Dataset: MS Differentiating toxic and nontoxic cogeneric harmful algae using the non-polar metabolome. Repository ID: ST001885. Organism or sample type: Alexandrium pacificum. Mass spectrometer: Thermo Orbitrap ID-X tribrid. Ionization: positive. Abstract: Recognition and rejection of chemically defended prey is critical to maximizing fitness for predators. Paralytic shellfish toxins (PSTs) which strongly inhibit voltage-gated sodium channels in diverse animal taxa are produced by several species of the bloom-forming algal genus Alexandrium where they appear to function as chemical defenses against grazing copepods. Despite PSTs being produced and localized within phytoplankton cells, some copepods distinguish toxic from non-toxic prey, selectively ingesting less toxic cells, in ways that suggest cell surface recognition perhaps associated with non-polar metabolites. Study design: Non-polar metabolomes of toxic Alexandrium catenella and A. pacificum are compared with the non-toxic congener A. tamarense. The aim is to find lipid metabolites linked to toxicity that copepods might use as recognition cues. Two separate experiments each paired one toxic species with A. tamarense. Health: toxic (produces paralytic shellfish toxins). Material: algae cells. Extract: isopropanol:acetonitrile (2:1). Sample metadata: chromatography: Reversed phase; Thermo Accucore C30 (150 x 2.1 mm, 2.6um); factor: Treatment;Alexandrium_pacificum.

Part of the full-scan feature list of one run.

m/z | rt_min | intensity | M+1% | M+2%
371.316 | 3.72 | 8.4e5 | 29 | -
760.588 | 3.72 | 7.4e5 | 41 | -
626.536 | 3.72 | 5.1e5 | 36 | -
798.588 | 3.73 | 3.2e6 | 46 | -
478.389 | 3.73 | 1.1e6 | 32 | -
821.589 | 3.73 | 1.1e6 | - | -
1149.654 | 3.73 | 7.7e5 | 80 | 36
793.566 | 3.73 | 6.3e5 | 31 | -
766.547 | 3.74 | 1.1e6 | 49 | -
436.342 | 3.74 | 9.4e5 | 37 | -
492.405 | 3.74 | 5.2e5 | 41 | -
808.557 | 3.75 | 7.1e5 | 53 | -
1044.668 | 3.76 | 1.8e6 | 63 | 21
717.526 | 3.76 | 1.5e6 | 40 | -
792.563 | 3.76 | 9.0e5 | - | -
649.552 | 3.77 | 8.0e5 | 46 | -
1291.909 | 3.77 | 5.6e5 | 97 | 62
636.520 | 3.78 | 8.1e5 | 51 | -
937.586 | 3.78 | 6.7e5 | 75 | -
627.460 | 3.78 | 6.4e5 | - | -
655.505 | 3.78 | 5.6e5 | 43 | -
649.423 | 3.78 | 5.5e5 | - | -
650.536 | 3.78 | 5.5e5 | 43 | -
932.631 | 3.79 | 3.6e6 | 54 | 16
611.467 | 3.79 | 2.8e6 | 41 | -
1243.909 | 3.79 | 1.9e6 | 80 | -
593.457 | 3.80 | 1.1e6 | 40 | -
838.559 | 3.80 | 6.0e5 | - | -
881.610 | 3.81 | 2.2e6 | 60 | -
1433.045 | 3.81 | 1.2e6 | 124 | -
687.534 | 3.81 | 1.1e6 | 50 | -
640.494 | 3.81 | 1.1e6 | - | -
285.242 | 3.82 | 6.3e5 | - | -
670.508 | 3.82 | 5.7e5 | - | -
794.202 | 3.82 | 1.4e6 | - | -
808.099 | 3.82 | 7.3e5 | - | -
795.191 | 3.82 | 7.1e5 | - | -
738.528 | 3.83 | 3.8e6 | 38 | -
784.558 | 3.83 | 7.9e5 | - | -
702.551 | 3.83 | 5.6e5 | - | -
